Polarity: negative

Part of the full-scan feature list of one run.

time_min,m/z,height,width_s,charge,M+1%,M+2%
10.54,117.928,2.4e1,14,-,-,-
10.54,143.992,4.1e0,4,-,-,-
10.54,100.933,3.1e1,10,-,-,-
10.54,188.839,5.7e0,4,-,-,-
10.55,143.863,8.2e0,5,-,-,-
10.57,146.939,2.0e1,4,-,-,-
10.57,195.811,1.9e1,4,-,-,-
10.58,675.353,1.7e1,7,-,-,-
10.58,190.924,9.1e0,4,-,-,-
10.59,272.793,3.6e0,3,-,-,-
10.60,137.010,3.6e1,25,-,-,-
10.60,172.828,1.6e1,5,-,-,-
10.60,168.840,1.1e1,5,-,-,-
10.60,132.914,5.1e0,5,-,-,-
10.60,127.873,2.3e1,6,-,-,-
10.60,418.977,1.2e1,5,-,-,-
10.60,123.903,7.1e0,5,-,-,-
10.61,101.930,1.4e1,5,-,-,-
10.61,103.918,1.3e1,4,-,-,-
10.61,168.983,4.1e0,3,-,-,-
10.62,125.931,1.7e1,4,-,-,-
10.63,405.276,1.2e1,3,-,-,-
10.64,136.887,1.4e1,2,-,-,-
10.64,199.852,1.2e1,8,-,-,-
10.64,172.871,9.1e0,5,-,-,-
10.64,178.979,8.1e0,4,-,-,-
10.64,188.876,3.1e0,6,-,-,-
10.65,102.950,2.0e1,7,-,-,-
10.65,199.807,1.5e1,4,-,-,-
10.65,114.933,1.5e1,8,-,-,-
10.65,162.982,1.4e1,3,-,-,-
10.65,134.989,8.5e0,6,-,-,-
10.65,187.983,7.8e0,4,-,-,-
10.65,179.844,7.1e0,5,-,-,-
10.65,143.866,1.1e1,4,-,-,-
10.66,141.870,1.3e1,6,-,-,-
10.66,144.925,1.1e1,5,-,-,-
10.66,127.938,5.1e0,4,-,-,-
10.66,215.868,5.1e0,4,-,-,-
10.68,197.810,2.7e1,5,-,-,-
10.68,199.849,1.3e1,5,-,-,-
10.68,562.299,1.0e1,6,-,-,-
10.68,167.867,5.1e0,4,-,-,-
10.69,103.924,1.1e1,5,-,-,-
10.70,145.928,9.1e0,4,-,-,-
10.71,146.937,1.5e1,2,-,-,-
10.71,485.290,9.1e0,4,-,-,-
10.71,208.818,5.1e0,4,-,-,-
10.73,102.948,2.8e1,13,-,-,-
10.73,197.814,2.4e1,4,-,-,-
10.74,174.829,1.1e1,4,-,-,-
10.74,216.848,7.1e0,3,-,-,-
10.75,103.920,1.2e1,4,-,-,-
10.75,101.941,6.0e0,4,-,-,-
10.75,562.316,5.1e0,6,-,-,-
10.75,146.907,3.0e0,6,-,-,-
10.76,160.844,2.8e1,52,-,-,-
10.76,164.840,8.1e0,4,-,-,-
10.76,262.865,6.1e0,4,-,-,-
10.77,143.863,7.1e0,4,-,-,-
10.78,199.805,1.4e1,4,-,-,-
10.78,135.896,6.1e0,8,-,-,-
10.79,134.897,2.0e1,3,-,-,-
10.79,368.755,3.0e0,7,-,-,-
10.80,125.872,3.2e1,4,-,-,-
10.80,195.812,1.7e1,6,-,-,-
10.81,163.906,5.1e0,3,-,-,-
10.81,171.870,4.5e0,4,-,-,-
10.82,168.837,1.0e1,10,-,-,-
10.82,134.892,2.1e1,5,-,-,-
10.82,127.940,4.1e0,3,-,-,-
10.83,136.886,7.0e0,4,-,-,-
10.85,162.839,2.1e1,5,-,-,-
10.85,206.976,1.3e1,4,-,-,-
10.85,200.858,8.1e0,7,-,-,-
10.85,311.167,4.1e0,7,-,-,-
10.86,168.989,4.1e0,6,-,-,-
10.86,189.867,4.1e0,6,-,-,-
10.87,172.869,9.5e0,3,-,-,-
10.87,101.944,7.6e0,6,-,-,-
10.87,197.810,2.6e1,17,-,-,-
10.87,102.951,2.3e1,6,-,-,-
10.88,170.835,1.9e1,9,-,-,-
10.89,145.929,1.1e1,6,-,-,-
10.89,103.919,6.4e0,3,-,-,-
10.90,127.870,2.7e1,9,-,-,-
10.90,485.274,1.1e1,3,-,-,-
10.91,100.932,2.9e1,12,-,-,-
10.91,159.872,1.3e1,8,-,-,-
10.91,136.893,1.0e1,3,-,-,-
10.91,325.182,6.1e0,7,-,-,-
10.92,134.987,1.3e1,6,-,-,-
10.93,114.931,1.5e1,7,-,-,-
10.93,112.989,1.0e1,5,-,-,-
10.93,179.841,7.7e0,4,-,-,-
10.94,118.924,1.2e1,5,-,-,-
10.94,129.867,6.9e0,2,-,-,-
10.95,150.909,8.1e0,6,-,-,-
10.96,151.875,1.0e1,11,-,-,-
10.97,134.895,2.2e1,6,-,-,-
10.97,141.868,1.6e1,7,-,-,-
10.97,164.831,1.1e1,6,-,-,-
10.98,114.935,1.6e1,11,-,-,-
10.98,103.918,9.1e0,3,-,-,-
10.99,170.838,2.2e1,4,-,-,-
11.01,188.849,1.1e1,5,-,-,-
11.01,217.865,8.1e0,4,-,-,-
11.01,152.902,3.0e0,4,-,-,-
11.02,102.951,2.6e1,4,-,-,-
11.02,127.869,2.3e1,17,-,-,-
11.02,170.831,1.8e1,4,-,-,-
11.02,178.981,9.1e0,7,-,-,-
11.02,216.848,8.1e0,3,-,-,-
11.03,125.872,3.6e1,9,-,-,-
11.03,405.271,2.1e1,13,-,-,-
11.03,136.894,1.3e1,4,-,-,-
11.03,155.870,6.5e0,3,-,-,-
11.04,117.928,3.2e1,30,-,-,-
11.04,134.990,9.1e0,5,-,-,-
11.04,197.806,2.6e1,4,-,-,-
11.05,146.932,1.1e1,4,-,-,-
11.05,199.797,1.1e1,4,-,-,-
11.06,162.982,1.4e1,10,-,-,-
11.07,125.874,3.3e1,3,-,-,-
11.07,207.834,1.3e1,4,-,-,-
11.07,168.837,8.5e0,8,-,-,-
11.09,125.924,1.1e1,5,-,-,-
11.09,155.867,9.1e0,5,-,-,-
11.09,118.932,9.0e0,11,-,-,-
11.09,216.854,6.1e0,4,-,-,-
11.10,145.935,1.1e1,3,-,-,-
11.11,405.266,1.6e1,6,-,-,-
11.11,190.933,5.3e0,3,-,-,-
11.12,143.871,5.1e0,9,-,-,-
11.13,118.927,1.2e1,5,-,-,-
11.14,100.931,2.7e1,6,-,-,-
11.14,135.899,7.5e0,5,-,-,-
11.15,123.906,5.7e0,5,-,-,-
11.15,174.831,8.1e0,8,-,-,-
11.15,144.932,8.0e0,4,-,-,-
11.16,145.929,1.5e1,4,-,-,-
11.16,208.831,5.1e0,4,-,-,-
11.17,117.930,2.7e1,7,-,-,-
11.18,173.870,1.4e1,4,-,-,-
11.18,209.835,1.1e1,6,-,-,-
11.19,137.009,3.5e1,27,-,-,-
11.19,144.910,7.1e0,5,-,-,-
11.20,143.871,5.1e0,9,-,-,-
11.20,125.876,3.2e1,9,-,-,-
11.20,406.265,5.1e0,6,-,-,-
11.22,117.927,2.7e1,12,-,-,-
11.22,146.939,1.5e1,12,-,-,-
11.23,199.806,1.5e1,6,-,-,-
11.23,136.892,1.1e1,9,-,-,-
11.24,125.873,3.1e1,7,-,-,-
11.24,134.896,2.6e1,11,-,-,-
11.24,159.867,1.7e1,4,-,-,-
11.26,197.809,2.5e1,4,-,-,-
11.26,171.904,6.8e0,3,-,-,-
11.26,170.841,1.4e1,3,-,-,-
11.26,172.833,1.1e1,2,-,-,-
11.27,102.951,2.2e1,4,-,-,-
11.28,297.150,2.0e1,5,-,-,-
11.28,168.836,1.4e1,5,-,-,-
11.28,113.926,4.1e0,4,-,-,-
11.29,118.931,1.2e1,5,-,-,-
11.30,162.841,3.2e1,20,-,-,-
11.30,102.948,2.7e1,13,-,-,-
11.30,103.921,1.5e1,7,-,-,-
11.31,183.014,1.2e1,7,-,-,-
11.31,144.924,6.8e0,3,-,-,-
11.31,159.877,9.1e0,4,-,-,-
11.32,174.877,1.0e1,7,-,-,-
11.32,506.272,1.0e1,8,-,-,-
11.32,122.898,5.8e0,5,-,-,-
11.33,195.817,1.8e1,5,-,-,-
11.34,206.825,5.1e0,7,-,-,-
11.35,505.256,3.0e1,6,-,-,-
11.35,206.971,1.3e1,8,-,-,-
11.35,241.793,8.1e0,6,-,-,-
11.36,197.810,2.8e1,19,-,-,-
11.36,297.155,2.2e1,10,-,-,-
11.36,172.871,9.1e0,6,-,-,-
11.36,145.939,6.6e0,3,-,-,-
11.36,595.276,3.0e0,3,-,-,-
11.37,114.935,1.4e1,12,-,-,-
11.37,266.148,1.3e1,5,-,-,-
11.38,159.869,1.8e1,4,-,-,-
11.38,172.836,1.7e1,4,-,-,-
11.38,125.928,1.5e1,8,-,-,-
11.38,128.883,3.0e0,4,-,-,-
11.39,146.935,1.2e1,6,-,-,-
11.39,173.877,1.1e1,6,-,-,-
11.39,188.851,9.1e0,5,-,-,-
11.40,195.810,2.1e1,10,-,-,-
11.40,141.869,1.2e1,4,-,-,-
11.41,199.807,2.1e1,5,-,-,-
11.42,162.839,2.2e1,6,-,-,-
11.44,117.931,2.4e1,15,-,-,-
11.44,135.900,6.9e0,4,-,-,-
11.45,199.858,1.4e1,5,-,-,-
11.45,190.921,8.1e0,3,-,-,-
11.46,145.928,6.1e0,4,-,-,-
11.47,160.847,2.2e1,5,-,-,-
11.47,199.802,1.4e1,3,-,-,-
11.47,162.982,1.1e1,7,-,-,-
11.47,146.940,9.2e0,6,-,-,-
11.48,117.928,2.6e1,7,-,-,-
11.48,125.932,1.2e1,4,-,-,-
11.48,101.939,1.0e1,8,-,-,-
11.48,179.841,8.1e0,5,-,-,-
11.48,168.838,1.7e1,4,-,-,-
11.48,178.977,1.0e1,7,-,-,-
11.48,266.146,9.7e0,11,-,-,-
11.51,141.870,1.4e1,3,-,-,-
11.52,134.895,2.8e1,15,-,-,-
11.52,199.853,1.7e1,3,-,-,-
11.52,164.839,1.1e1,3,-,-,-
11.52,118.015,5.1e0,3,-,-,-
11.53,134.989,1.5e1,7,-,-,-
11.53,339.200,1.0e1,8,-,-,-
11.53,187.848,6.0e0,5,-,-,-
11.53,183.013,1.4e1,11,-,-,-
11.53,206.978,1.3e1,5,-,-,-
11.53,136.888,1.1e1,8,-,-,-
11.54,114.931,1.1e1,4,-,-,-
11.54,197.865,9.1e0,3,-,-,-
11.55,162.843,2.6e1,3,-,-,-
11.55,125.926,1.5e1,13,-,-,-
11.55,163.866,1.3e1,4,-,-,-
11.56,112.983,7.1e0,4,-,-,-
11.57,160.844,2.5e1,5,-,-,-
11.57,205.837,1.2e1,4,-,-,-
11.57,216.851,1.2e1,4,-,-,-
11.57,155.866,6.3e0,5,-,-,-
11.57,122.896,6.1e0,6,-,-,-
11.57,210.830,5.1e0,4,-,-,-
11.58,325.169,1.1e1,3,-,-,-
11.59,172.871,1.2e1,5,-,-,-
11.59,161.857,9.7e0,3,-,-,-
11.60,170.831,1.8e1,5,-,-,-
11.60,143.988,5.1e0,4,-,-,-
11.60,209.837,4.9e0,6,-,-,-
11.61,103.917,1.2e1,3,-,-,-
11.61,174.872,1.1e1,8,-,-,-
11.62,137.009,3.4e1,28,-,-,-
11.62,199.801,1.3e1,4,-,-,-
11.62,207.838,1.1e1,9,-,-,-
11.62,128.930,6.8e0,5,-,-,-
11.63,127.872,2.1e1,8,-,-,-
11.63,118.925,7.3e0,5,-,-,-
11.63,146.935,7.0e0,4,-,-,-
11.64,170.833,2.4e1,6,-,-,-
11.64,159.863,1.2e1,5,-,-,-
11.64,173.869,9.7e0,3,-,-,-
11.64,146.940,5.9e0,4,-,-,-
11.64,101.929,5.1e0,4,-,-,-
11.64,103.920,9.1e0,12,-,-,-
11.64,164.835,7.1e0,4,-,-,-
11.65,102.944,2.0e1,3,-,-,-
11.65,141.871,1.1e1,12,-,-,-
11.65,144.919,1.0e1,6,-,-,-
11.66,118.996,1.0e1,12,-,-,-
11.67,297.154,3.1e1,10,-,-,-
11.70,101.937,9.0e0,6,-,-,-
11.70,179.838,3.0e0,4,-,-,-
11.70,132.901,4.6e0,4,-,-,-
11.71,197.808,2.7e1,8,-,-,-
11.71,145.929,1.3e1,6,-,-,-
11.71,157.874,6.1e0,3,-,-,-
11.72,206.976,1.5e1,6,-,-,-
11.73,205.838,7.1e0,8,-,-,-
11.74,172.833,1.5e1,6,-,-,-
11.75,134.890,2.9e1,4,-,-,-
11.75,125.931,1.9e1,2,-,-,-
11.75,405.270,1.7e1,3,-,-,-
11.75,118.013,5.1e0,3,-,-,-
11.75,117.929,2.6e1,22,-,-,-
11.75,195.810,2.2e1,6,-,-,-
11.75,162.983,1.2e1,12,-,-,-
11.77,155.866,8.1e0,3,-,-,-
11.78,100.931,3.2e1,29,-,-,-
11.78,134.895,2.7e1,11,-,-,-
11.78,146.936,1.6e1,4,-,-,-
11.78,168.842,1.4e1,5,-,-,-
11.78,151.876,9.1e0,4,-,-,-
11.78,205.842,8.1e0,5,-,-,-
11.80,485.282,1.4e1,4,-,-,-
11.80,200.852,9.1e0,5,-,-,-
11.80,144.921,7.0e0,3,-,-,-
11.82,102.949,2.4e1,12,-,-,-
11.82,216.856,1.2e1,5,-,-,-
11.83,187.852,8.1e0,4,-,-,-
11.83,178.977,7.1e0,6,-,-,-
11.84,160.845,2.3e1,5,-,-,-
11.85,265.146,3.7e1,4,-,-,-
11.85,505.251,2.3e1,3,-,-,-
11.85,164.840,8.9e0,5,-,-,-
11.86,134.892,2.4e1,6,-,-,-
11.86,127.868,1.6e1,7,-,-,-
11.86,143.865,7.3e0,7,-,-,-
11.87,172.833,2.0e1,4,-,-,-
11.87,141.868,1.2e1,6,-,-,-
11.87,174.873,1.2e1,3,-,-,-
11.89,165.861,5.1e0,4,-,-,-
11.90,206.824,6.1e0,4,-,-,-
11.91,177.844,4.1e0,5,-,-,-
11.92,207.840,1.0e1,6,-,-,-
11.93,125.930,1.7e1,7,-,-,-
11.93,103.921,1.1e1,2,-,-,-
11.93,135.896,7.1e0,5,-,-,-
11.94,199.850,2.0e1,6,-,-,-
11.94,114.935,1.6e1,12,-,-,-
11.95,485.272,1.6e1,4,-,-,-
11.95,197.853,8.8e0,3,-,-,-
11.96,168.842,1.2e1,6,-,-,-
11.96,182.865,8.4e0,5,-,-,-
11.96,123.905,6.1e0,5,-,-,-
11.97,102.947,2.2e1,8,-,-,-
11.97,197.811,3.1e1,9,-,-,-
11.97,199.804,1.7e1,6,-,-,-
11.97,183.017,1.2e1,6,-,-,-
11.97,118.989,9.1e0,5,-,-,-
11.98,406.262,4.1e0,5,-,-,-
11.99,170.835,2.4e1,10,-,-,-
11.99,118.926,1.3e1,8,-,-,-
12.00,141.870,7.1e0,4,-,-,-
12.02,136.885,1.4e1,5,-,-,-
12.02,160.841,2.8e1,18,-,-,-
12.02,101.935,1.0e1,6,-,-,-
12.04,125.929,1.6e1,10,-,-,-
12.05,134.895,3.3e1,11,-,-,-
12.05,146.938,1.2e1,2,-,-,-
12.05,112.987,8.1e0,11,-,-,-
12.06,297.145,7.1e0,4,-,-,-
12.06,153.871,7.1e0,4,-,-,-
12.07,199.848,2.7e1,7,-,-,-
12.07,162.978,1.1e1,6,-,-,-
12.07,143.864,9.1e0,8,-,-,-
12.08,114.932,9.1e0,3,-,-,-
12.08,151.873,6.1e0,4,-,-,-
12.08,168.830,1.1e1,5,-,-,-
12.09,114.938,1.4e1,7,-,-,-
12.09,174.881,8.1e0,4,-,-,-
12.09,134.989,7.1e0,5,-,-,-
12.09,381.240,5.1e0,3,-,-,-
12.09,401.816,4.1e0,5,-,-,-
12.10,195.810,2.1e1,5,-,-,-
12.10,163.863,8.4e0,3,-,-,-
12.11,137.009,3.4e1,20,-,-,-
12.11,144.908,6.9e0,5,-,-,-
12.13,217.856,6.1e0,6,-,-,-
12.14,381.226,5.1e0,3,-,-,-
12.15,168.838,1.9e1,4,-,-,-
12.15,155.863,8.1e0,4,-,-,-
12.16,445.240,2.7e1,9,-,-,-
12.16,485.281,2.2e1,4,-,-,-
12.16,101.932,1.4e1,6,-,-,-
12.16,114.929,7.6e0,5,-,-,-
12.17,200.851,1.1e1,5,-,-,-
12.17,103.918,8.2e0,10,-,-,-
12.18,161.871,1.0e1,4,-,-,-
12.18,118.985,9.1e0,3,-,-,-
12.18,219.850,8.1e0,4,-,-,-
12.18,176.835,6.6e0,5,-,-,-
12.20,134.894,2.8e1,12,-,-,-
12.20,102.946,1.7e1,6,-,-,-
12.21,112.981,8.1e0,6,-,-,-
12.21,101.927,5.9e0,4,-,-,-
12.22,145.927,1.0e1,6,-,-,-
12.22,151.879,5.1e0,7,-,-,-
12.23,118.930,1.1e1,3,-,-,-
12.23,207.841,8.9e0,3,-,-,-
12.23,128.930,4.1e0,4,-,-,-
12.24,117.929,3.0e1,23,-,-,-
12.24,206.825,7.1e0,5,-,-,-
12.24,177.847,5.1e0,5,-,-,-
12.24,216.861,1.1e1,5,-,-,-
12.25,127.870,1.2e1,4,-,-,-
12.25,272.795,1.2e1,3,-,-,-
12.26,137.009,2.6e1,4,-,-,-
12.26,199.802,1.1e1,7,-,-,-
12.26,177.847,5.1e0,5,-,-,-
12.27,179.837,4.1e0,4,-,-,-
12.28,150.908,4.1e0,5,-,-,-
12.29,141.864,8.1e0,6,-,-,-
12.29,113.923,7.1e0,3,-,-,-
12.29,104.933,5.1e0,4,-,-,-
12.30,162.843,2.2e1,11,-,-,-
12.31,160.845,2.5e1,3,-,-,-
12.31,136.890,2.0e1,4,-,-,-
12.32,170.837,2.4e1,7,-,-,-
12.32,216.843,8.1e0,5,-,-,-
12.32,173.865,7.1e0,3,-,-,-
12.32,182.871,6.1e0,6,-,-,-
12.33,381.225,5.1e0,5,-,-,-
12.33,741.496,4.1e0,4,-,-,-
12.34,102.945,1.2e1,4,-,-,-
12.34,101.933,1.0e1,7,-,-,-
12.34,123.903,7.1e0,3,-,-,-
